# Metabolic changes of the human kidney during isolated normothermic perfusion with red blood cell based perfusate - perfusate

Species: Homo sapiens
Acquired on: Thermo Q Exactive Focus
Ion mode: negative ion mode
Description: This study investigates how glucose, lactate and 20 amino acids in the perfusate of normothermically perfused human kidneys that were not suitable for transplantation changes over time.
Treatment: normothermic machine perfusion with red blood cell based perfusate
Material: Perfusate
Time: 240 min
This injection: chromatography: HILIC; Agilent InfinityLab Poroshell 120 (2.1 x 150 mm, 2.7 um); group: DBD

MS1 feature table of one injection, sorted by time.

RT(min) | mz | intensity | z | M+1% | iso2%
3.39 | 127.943 | 1.9e5 | - | - | -
3.39 | 354.985 | 9.0e4 | - | - | -
3.39 | 291.209 | 4.8e4 | - | - | -
3.39 | 324.944 | 3.5e4 | - | - | -
3.40 | 331.479 | 7.1e4 | - | - | -
3.40 | 839.997 | 3.7e4 | - | - | -
3.40 | 496.993 | 3.3e4 | - | - | -
3.40 | 312.908 | 1.2e5 | 1 | 31 | -
3.40 | 460.992 | 1.1e5 | - | - | -
3.40 | 358.979 | 4.4e4 | - | - | -
3.40 | 408.986 | 3.4e4 | - | - | -
3.41 | 110.917 | 1.2e5 | - | - | -
3.41 | 463.987 | 3.9e4 | - | - | -
3.41 | 458.994 | 3.4e4 | - | - | -
3.41 | 143.970 | 3.2e4 | - | - | -
3.41 | 158.049 | 3.1e4 | - | - | -
3.41 | 178.949 | 6.1e4 | - | - | -
3.41 | 141.972 | 2.9e4 | - | - | -
3.42 | 199.970 | 2.1e5 | - | - | -
3.42 | 250.976 | 1.1e5 | - | - | -
3.42 | 169.007 | 1.0e5 | - | - | -
3.42 | 314.905 | 5.7e4 | - | - | -
3.42 | 497.658 | 5.4e4 | - | - | -
3.42 | 311.911 | 3.4e4 | - | - | -
3.42 | 693.998 | 3.0e4 | - | - | -
3.43 | 91.967 | 1.3e5 | - | - | -
3.43 | 176.858 | 3.6e4 | - | - | -
3.43 | 836.003 | 5.2e4 | 1 | 74 | -
3.43 | 96.987 | 4.1e4 | - | - | -
3.44 | 498.324 | 7.2e4 | - | - | -
3.44 | 695.330 | 4.0e4 | - | - | -
3.44 | 286.912 | 3.1e4 | - | - | -
3.44 | 836.669 | 4.3e4 | 3 | 91 | -
3.44 | 278.937 | 4.2e4 | - | - | -
3.45 | 99.925 | 5.5e4 | - | - | -
3.46 | 329.922 | 9.2e4 | - | - | -
3.46 | 202.928 | 5.4e4 | - | - | -
3.46 | 226.004 | 5.1e4 | - | - | -
3.46 | 200.951 | 3.2e4 | - | - | -
3.46 | 980.667 | 2.8e4 | - | - | -
3.46 | 197.958 | 9.6e4 | - | - | -
3.46 | 253.941 | 7.5e4 | - | - | -
3.46 | 234.931 | 4.2e4 | - | - | -
3.46 | 173.001 | 3.8e4 | - | - | -
3.46 | 383.483 | 3.3e4 | - | - | -
3.46 | 436.487 | 3.2e4 | - | - | -
3.47 | 87.045 | 1.2e5 | - | - | -
3.47 | 199.954 | 4.2e4 | - | - | -
3.48 | 356.914 | 4.1e4 | - | - | -
3.48 | 180.946 | 4.2e4 | - | - | -
3.48 | 333.915 | 3.1e4 | - | - | -
3.49 | 179.860 | 3.3e4 | - | - | -
3.50 | 209.934 | 5.8e4 | - | - | -
3.53 | 134.937 | 3.8e4 | - | - | -
3.54 | 156.944 | 6.7e4 | - | - | -
3.55 | 134.852 | 4.3e4 | - | - | -
3.55 | 254.938 | 1.6e5 | - | - | -
3.55 | 257.939 | 1.4e5 | - | - | -
3.55 | 178.859 | 5.5e4 | - | - | -
3.55 | 185.022 | 3.9e4 | - | - | -
3.56 | 317.889 | 3.3e4 | - | - | -
3.57 | 251.945 | 1.0e5 | - | - | -
3.57 | 167.834 | 8.4e4 | - | - | -
3.58 | 168.832 | 9.7e4 | - | - | -
3.58 | 325.054 | 4.9e4 | - | - | -
3.59 | 315.893 | 3.8e4 | - | - | -
3.59 | 182.861 | 3.2e4 | - | - | -
3.60 | 280.937 | 7.0e4 | - | - | -
3.60 | 316.889 | 1.4e5 | - | - | -
3.60 | 239.005 | 6.8e4 | - | - | -
3.60 | 202.960 | 4.1e4 | - | - | -
3.60 | 225.024 | 3.9e4 | - | - | -
3.61 | 159.942 | 3.8e4 | - | - | -
3.62 | 222.968 | 2.4e5 | - | - | -
3.62 | 221.970 | 6.2e4 | - | - | -
3.62 | 245.043 | 5.2e4 | - | - | -
3.62 | 164.057 | 3.0e4 | - | - | -
3.63 | 369.155 | 9.8e4 | - | - | -
3.63 | 186.002 | 8.7e4 | - | - | -
3.63 | 259.022 | 5.3e4 | - | - | -
3.63 | 149.025 | 4.7e4 | - | - | -
3.63 | 303.050 | 3.4e4 | - | - | -
3.64 | 184.005 | 1.2e5 | - | - | -
3.64 | 215.032 | 1.1e5 | - | - | -
3.64 | 183.934 | 6.4e4 | - | - | -
3.64 | 217.029 | 4.0e4 | - | - | -
3.64 | 123.022 | 3.9e4 | - | - | -
3.64 | 240.910 | 3.7e4 | - | - | -
3.65 | 277.059 | 1.2e5 | - | - | -
3.65 | 204.942 | 6.4e4 | - | - | -
3.65 | 247.989 | 4.6e4 | - | - | -
3.65 | 212.839 | 3.3e4 | - | - | -
3.65 | 176.930 | 2.8e4 | - | - | -
3.66 | 237.008 | 7.4e4 | - | - | -
3.66 | 279.056 | 4.4e4 | - | - | -
3.66 | 243.135 | 3.5e4 | - | - | -
3.66 | 203.946 | 3.3e4 | - | - | -
3.66 | 288.922 | 1.1e5 | - | - | -
3.66 | 173.967 | 1.1e5 | - | - | -
3.67 | 237.916 | 1.5e5 | - | - | -
3.67 | 162.934 | 7.3e4 | - | - | -
3.67 | 134.936 | 5.5e4 | - | - | -
3.67 | 196.020 | 4.1e4 | - | - | -
3.67 | 236.918 | 2.9e4 | - | - | -
3.67 | 152.883 | 1.6e5 | - | - | -
3.67 | 239.912 | 1.1e5 | - | - | -
3.67 | 286.925 | 1.0e5 | - | - | -
3.67 | 201.983 | 7.1e4 | - | - | -
3.67 | 268.800 | 6.4e4 | - | - | -
3.68 | 142.925 | 7.4e4 | - | - | -
3.68 | 267.036 | 5.0e4 | - | - | -
3.68 | 270.797 | 4.6e4 | - | - | -
3.68 | 290.919 | 4.2e4 | - | - | -
3.69 | 134.852 | 5.6e4 | - | - | -
3.69 | 150.886 | 1.5e5 | - | - | -
3.69 | 154.880 | 5.6e4 | - | - | -
3.70 | 229.119 | 5.8e4 | - | - | -
3.71 | 439.969 | 5.9e4 | - | - | -
3.71 | 166.022 | 8.4e4 | - | - | -
3.71 | 265.039 | 4.6e4 | - | - | -
3.72 | 119.976 | 3.3e4 | - | - | -
3.73 | 297.063 | 4.4e4 | - | - | -
3.73 | 266.803 | 4.1e4 | - | - | -
3.73 | 231.802 | 2.9e4 | - | - | -
3.75 | 333.040 | 1.4e5 | - | - | -
3.77 | 131.035 | 9.7e4 | - | - | -
3.77 | 299.060 | 3.0e4 | - | - | -
3.78 | 131.071 | 4.8e4 | - | - | -
3.78 | 263.084 | 6.4e4 | - | - | -
3.78 | 234.802 | 3.9e4 | - | - | -
3.79 | 230.801 | 3.2e4 | - | - | -
3.79 | 134.047 | 2.8e4 | - | - | -
3.80 | 157.944 | 3.7e4 | - | - | -
3.81 | 261.087 | 1.7e5 | - | - | -
3.81 | 382.010 | 1.1e5 | - | - | -
3.81 | 210.842 | 6.2e4 | - | - | -
3.81 | 134.852 | 6.1e4 | - | - | -
3.81 | 437.972 | 5.5e4 | - | - | -
3.81 | 337.034 | 5.1e4 | - | - | -
3.81 | 208.845 | 5.0e4 | - | - | -
3.81 | 380.013 | 1.5e5 | - | - | -
3.81 | 335.037 | 1.5e5 | - | - | -
3.81 | 228.993 | 3.0e4 | - | - | -
3.83 | 134.937 | 5.1e4 | - | - | -
3.89 | 157.036 | 3.6e4 | - | - | -
3.89 | 157.976 | 7.5e4 | - | - | -
3.89 | 192.033 | 6.2e4 | - | - | -
3.90 | 157.027 | 4.9e4 | - | - | -
3.90 | 236.799 | 3.9e4 | - | - | -
3.90 | 114.056 | 3.2e4 | - | - | -
3.91 | 226.996 | 8.5e4 | - | - | -
3.91 | 134.936 | 6.6e4 | - | - | -
3.91 | 405.131 | 5.2e4 | - | - | -
3.91 | 360.059 | 3.0e4 | - | - | -
3.92 | 134.852 | 5.8e4 | - | - | -
3.92 | 150.889 | 3.1e4 | - | - | -
3.93 | 134.854 | 6.0e4 | - | - | -
3.95 | 174.023 | 7.3e4 | - | - | -
3.95 | 134.936 | 6.3e4 | - | - | -
3.96 | 113.048 | 8.4e4 | - | - | -
3.96 | 172.072 | 6.3e4 | - | - | -
3.96 | 150.111 | 2.9e4 | - | - | -
3.97 | 118.004 | 4.8e4 | - | - | -
3.98 | 259.820 | 4.0e4 | - | - | -
3.98 | 258.821 | 3.9e4 | - | - | -
3.99 | 146.046 | 2.6e5 | - | - | -
3.99 | 150.002 | 2.8e4 | - | - | -
4.00 | 255.822 | 4.3e4 | - | - | -
4.00 | 257.820 | 3.8e4 | - | - | -
4.00 | 261.821 | 4.8e4 | - | - | -
4.01 | 211.977 | 1.1e5 | - | - | -
4.01 | 119.985 | 3.6e4 | - | - | -
4.01 | 179.902 | 4.8e4 | - | - | -
4.02 | 177.905 | 6.2e4 | - | - | -
4.02 | 263.817 | 3.3e4 | - | - | -
4.03 | 134.853 | 6.5e4 | - | - | -
4.03 | 134.937 | 5.1e4 | - | - | -
4.04 | 118.899 | 2.9e4 | - | - | -
4.05 | 126.030 | 4.3e4 | - | - | -
4.06 | 138.890 | 1.3e5 | - | - | -
4.06 | 118.969 | 5.0e4 | - | - | -
4.06 | 117.055 | 2.4e5 | - | - | -
4.06 | 125.024 | 3.6e4 | - | - | -
4.07 | 151.040 | 3.9e4 | - | - | -
4.08 | 84.009 | 2.1e5 | - | - | -
4.09 | 201.035 | 7.8e4 | - | - | -
4.11 | 209.949 | 4.6e4 | - | - | -
4.11 | 105.019 | 3.8e4 | - | - | -
4.11 | 181.071 | 8.3e4 | - | - | -
4.11 | 407.032 | 6.5e4 | - | - | -
4.13 | 134.937 | 4.7e4 | - | - | -
4.13 | 215.074 | 2.8e4 | - | - | -
4.14 | 214.021 | 8.7e4 | - | - | -
4.14 | 124.984 | 6.9e4 | - | - | -
4.15 | 199.037 | 2.5e5 | - | - | -
4.16 | 121.944 | 1.8e5 | - | - | -
4.16 | 155.865 | 9.4e4 | - | - | -
4.16 | 174.887 | 7.2e4 | - | - | -
4.17 | 179.055 | 2.8e4 | - | - | -
4.18 | 105.019 | 3.9e4 | - | - | -
